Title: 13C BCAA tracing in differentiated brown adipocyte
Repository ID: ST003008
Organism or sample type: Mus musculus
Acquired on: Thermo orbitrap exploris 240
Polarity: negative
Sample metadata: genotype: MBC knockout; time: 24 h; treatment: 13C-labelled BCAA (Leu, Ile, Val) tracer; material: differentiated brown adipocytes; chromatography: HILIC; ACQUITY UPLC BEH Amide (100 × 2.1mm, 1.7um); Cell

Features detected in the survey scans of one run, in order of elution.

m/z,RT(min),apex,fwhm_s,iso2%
320.063,8.81,6.9e4,3,-
319.064,8.82,6.9e5,5,-
119.035,8.82,4.2e5,21,-
196.994,8.82,4.0e5,6,-
227.101,8.82,3.6e5,7,-
166.984,8.82,3.0e5,15,-
287.110,8.82,1.4e5,6,-
309.105,8.82,1.3e5,4,-
146.966,8.82,1.1e5,12,-
369.113,8.82,1.0e5,5,-
313.186,8.82,7.6e4,3,-
154.947,8.83,6.0e5,8,-
278.001,8.83,4.8e5,80,-
232.979,8.85,8.4e5,17,-
179.038,8.86,1.9e5,5,-
195.906,8.88,5.8e5,8,-
116.929,8.90,6.4e5,6,-
196.994,8.92,3.6e5,6,-
355.977,8.92,1.1e5,76,-
117.929,8.93,7.6e4,94,-
179.038,8.94,2.0e5,7,-
323.146,8.94,7.2e4,4,-
107.053,8.94,7.0e4,208,-
112.986,8.96,6.3e5,7,-
166.984,8.97,2.8e5,9,-
195.906,8.99,6.0e5,15,-
154.947,9.00,6.2e5,7,-
236.953,9.01,3.6e5,96,-
116.929,9.03,5.9e5,12,-
196.994,9.03,3.6e5,7,-
325.968,9.04,7.6e4,76,-
73.029,9.07,2.5e5,4,-
365.031,9.07,1.9e5,66,-
196.994,9.10,3.6e5,3,-
166.984,9.11,3.1e5,8,-
179.038,9.11,2.0e5,12,-
173.957,9.18,5.4e5,34,-
119.035,9.18,4.1e5,8,-
196.994,9.19,4.1e5,21,-
154.947,9.20,6.6e5,12,-
166.984,9.22,3.4e5,6,-
174.955,9.25,3.6e5,4,-
315.928,9.25,1.6e5,81,-
203.023,9.26,1.9e5,88,-
73.029,9.31,2.6e5,17,-
166.984,9.33,3.6e5,7,-
195.906,9.36,6.0e5,13,-
119.035,9.37,4.1e5,4,-
179.038,9.37,2.0e5,10,-
119.035,9.41,4.1e5,5,-
112.986,9.42,6.8e5,29,-
154.947,9.45,7.1e5,15,-
174.955,9.45,3.6e5,3,-
73.029,9.45,2.7e5,22,-
162.982,9.48,1.4e5,38,-
174.955,9.49,4.0e5,12,-
179.038,9.49,2.0e5,8,-
217.003,9.51,4.9e5,16,-
166.984,9.51,3.7e5,12,-
447.035,9.52,9.6e4,65,-
364.889,9.52,8.8e4,58,-
350.860,9.53,1.8e5,95,-
288.909,9.53,1.6e5,63,-
283.029,9.55,4.2e5,80,-
202.083,9.55,1.3e5,6,-
195.906,9.56,6.1e5,14,-
174.962,9.56,9.9e4,83,-
292.892,9.59,1.9e5,64,-
112.986,9.64,6.9e5,11,-
195.906,9.64,6.5e5,3,-
116.929,9.64,5.2e5,7,-
293.176,9.64,1.4e5,140,-
173.957,9.66,6.2e5,31,-
314.931,9.66,2.7e5,81,-
179.038,9.66,2.1e5,7,-
192.911,9.68,2.0e5,39,-
292.946,9.68,1.7e5,81,-
171.103,9.70,7.0e4,126,-
119.035,9.71,4.7e5,4,-
234.921,9.72,1.1e5,69,-
173.957,9.74,6.2e5,9,-
195.906,9.74,5.7e5,11,-
202.026,9.74,1.7e5,87,-
299.007,9.75,1.7e5,67,-
237.950,9.77,1.5e5,85,-
295.920,9.77,9.8e4,78,-
119.035,9.78,4.5e5,9,-
247.990,9.79,2.0e5,77,-
202.073,9.79,6.8e4,14,-
683.268,9.81,1.2e5,10,-
234.976,9.81,1.0e5,76,-
115.040,9.81,7.2e4,111,-
244.961,9.81,6.9e4,79,-
217.003,9.82,5.3e5,21,-
166.984,9.83,3.9e5,15,-
391.908,9.83,2.6e5,67,-
381.009,9.83,8.2e4,67,-
202.085,9.83,7.4e4,19,-
75.009,9.85,2.2e5,12,-
233.979,9.85,1.3e5,83,-
281.151,9.85,6.9e4,89,-
227.005,9.86,2.4e5,87,-
123.902,9.86,1.0e5,62,-
179.038,9.88,2.2e5,13,-
232.925,9.89,1.0e6,78,-
154.947,9.89,7.6e5,24,-
126.905,9.89,1.8e5,104,-
114.936,9.89,9.6e4,66,-
233.924,9.90,1.7e5,78,-
250.982,9.90,1.0e5,74,-
155.947,9.90,8.1e4,85,-
330.862,9.90,7.2e4,55,-
223.020,9.92,2.1e5,99,-
78.919,9.92,9.1e4,63,-
332.860,9.92,8.4e4,54,-
179.038,9.93,2.2e5,3,-
311.902,9.93,1.1e5,62,-
370.868,9.93,9.8e4,59,-
112.986,9.94,7.3e5,19,-
195.906,9.94,5.2e5,12,-
310.902,9.94,4.8e5,64,-
119.035,9.94,4.6e5,11,-
286.912,9.94,4.2e5,58,-
336.964,9.94,8.0e4,53,-
184.028,9.94,7.8e4,90,-
304.928,9.94,7.0e4,67,-
312.899,9.94,6.7e4,60,-
210.932,9.96,5.9e5,58,-
152.065,9.96,2.5e5,160,-
254.882,9.96,2.2e5,51,-
209.934,9.96,1.4e5,54,34
235.182,9.97,2.9e5,11,-
254.961,9.97,2.3e5,61,-
252.884,9.97,2.1e5,62,-
174.955,9.98,3.3e5,11,-
193.026,9.98,7.4e4,14,-
191.020,10.00,5.7e5,12,-
196.994,10.00,5.0e5,22,-
179.038,10.00,2.6e5,11,-
162.956,10.00,1.6e5,5,-
394.974,10.01,2.0e5,15,41
252.924,10.01,1.2e5,16,-
88.988,10.01,1.1e5,17,-
96.960,10.01,6.8e4,27,-
474.843,10.03,1.9e5,15,-
396.865,10.03,1.2e5,20,-
348.934,10.03,1.1e5,17,-
414.875,10.04,2.3e5,16,20
184.938,10.05,1.1e5,119,-
151.064,10.05,7.4e4,8,-
340.924,10.08,1.9e5,38,-
360.934,10.08,9.5e4,26,-
418.901,10.11,2.2e5,26,-
181.009,10.12,1.2e5,20,-
336.899,10.16,9.9e5,28,13
73.030,10.16,2.8e5,43,-
417.905,10.16,7.6e4,28,-
335.902,10.18,2.6e5,28,-
278.928,10.22,7.3e4,36,-
94.981,10.23,8.6e5,12,-
440.872,10.26,1.3e5,28,-
257.925,10.32,8.9e4,37,-
146.966,10.33,4.0e5,8,-
198.954,10.33,1.3e5,42,-
276.932,10.35,6.6e5,36,-
439.876,10.35,6.8e4,27,-
275.935,10.36,1.7e5,33,-
379.909,10.36,1.2e5,24,-
380.905,10.37,2.2e5,26,-
277.931,10.37,1.1e5,35,-
404.941,10.39,7.7e4,28,-
343.898,10.40,1.3e5,19,-
381.974,10.43,6.8e4,18,-
91.040,10.44,5.0e5,10,-
212.075,10.44,7.9e4,76,-
241.001,10.46,1.2e5,30,-
146.966,10.47,8.3e5,8,-
338.930,10.47,2.2e5,11,-
279.961,10.47,1.2e5,13,-
341.924,10.47,9.6e4,16,-
382.937,10.47,8.8e4,8,-
339.927,10.49,9.3e5,12,-
356.941,10.49,3.0e5,10,-
173.957,10.49,2.2e5,4,-
330.919,10.49,1.6e5,39,42
383.934,10.49,1.5e5,11,14
303.001,10.49,8.8e4,9,-
303.997,10.50,3.5e5,11,-
96.977,10.51,4.3e5,5,-
300.968,10.51,3.7e5,40,-
258.921,10.51,3.2e5,37,-
182.989,10.51,1.7e5,15,-
222.991,10.51,8.0e4,27,-
179.038,10.53,3.8e5,31,-
299.972,10.53,9.3e4,42,-
301.968,10.53,6.8e4,37,-
71.014,10.54,1.2e5,30,-
194.940,10.57,7.0e4,7,-
151.007,10.58,2.2e5,21,-
76.970,10.59,1.0e6,4,-
89.024,10.59,1.0e6,10,-
96.977,10.59,4.8e5,5,-
95.980,10.61,7.2e5,16,-
96.970,10.61,3.4e5,10,-
132.996,10.62,9.4e4,62,-
96.977,10.64,5.1e5,6,-
154.947,10.66,5.0e5,13,-
96.970,10.66,4.2e5,3,-
179.038,10.66,2.9e5,5,-
182.989,10.68,2.6e5,11,-
117.929,10.68,1.8e5,46,-
135.045,10.69,1.4e5,40,-
137.941,10.70,7.2e5,30,-
121.030,10.70,3.7e5,36,-
98.967,10.72,1.8e5,40,-
154.947,10.75,5.0e5,6,-
96.970,10.77,5.0e5,11,-
179.038,10.77,2.8e5,4,-
96.977,10.80,4.7e5,7,-
95.980,10.81,7.7e5,15,-
85.029,10.88,2.7e5,32,-
146.966,10.90,5.2e5,18,-
73.029,10.94,2.7e5,3,-
134.973,10.94,2.3e5,23,-
154.947,10.95,6.1e5,13,-
146.966,10.95,5.8e5,3,-
96.977,10.95,5.2e5,9,-
91.040,10.99,5.5e5,27,-
146.966,11.03,6.8e5,5,-
96.977,11.03,5.2e5,9,-
134.973,11.06,2.3e5,7,-
176.984,11.06,1.7e5,36,-
73.030,11.09,3.0e5,9,-
146.966,11.11,7.6e5,5,-
174.955,11.13,2.5e5,5,-
174.955,11.18,3.1e5,21,-
94.978,11.18,1.4e5,7,-
146.966,11.20,7.9e5,5,-
151.061,11.20,5.0e5,30,-
156.999,11.20,1.5e5,48,-
154.947,11.21,6.2e5,14,-
173.957,11.21,4.7e5,44,-
134.973,11.21,2.6e5,9,-
179.038,11.24,3.7e5,30,-
154.947,11.25,6.3e5,5,-
96.977,11.25,5.0e5,6,-
182.989,11.25,2.6e5,33,-
176.984,11.31,2.0e5,12,-
76.970,11.32,1.1e6,9,-
159.009,11.32,2.7e5,66,-
156.998,11.32,1.5e5,3,-
179.038,11.33,3.8e5,14,-
73.030,11.35,4.6e5,16,-
137.941,11.36,4.1e5,25,-
176.984,11.36,2.1e5,5,-
85.029,11.43,2.5e5,27,-
117.929,11.47,2.2e5,16,-
156.999,11.47,1.5e5,16,-
182.989,11.48,3.0e5,21,-
76.970,11.51,9.5e5,27,-
134.973,11.52,3.1e5,7,-
179.038,11.54,3.5e5,3,-
96.977,11.55,4.3e5,13,-
176.984,11.61,2.2e5,13,-
149.995,11.63,2.0e5,75,-
89.024,11.66,1.0e6,49,-
151.061,11.68,3.7e5,8,-
73.030,11.69,7.3e5,21,-
179.038,11.69,3.7e5,8,-
182.989,11.72,3.1e5,4,-
141.017,11.72,2.6e5,31,-
159.009,11.72,2.0e5,3,-
179.038,11.76,3.7e5,4,-
135.945,11.79,9.9e5,7,-
179.038,11.81,3.6e5,4,-
137.941,11.83,3.8e5,13,-
182.989,11.84,3.2e5,8,-
117.929,11.89,2.4e5,27,-
176.984,11.89,2.3e5,8,-
134.973,11.91,3.4e5,24,-
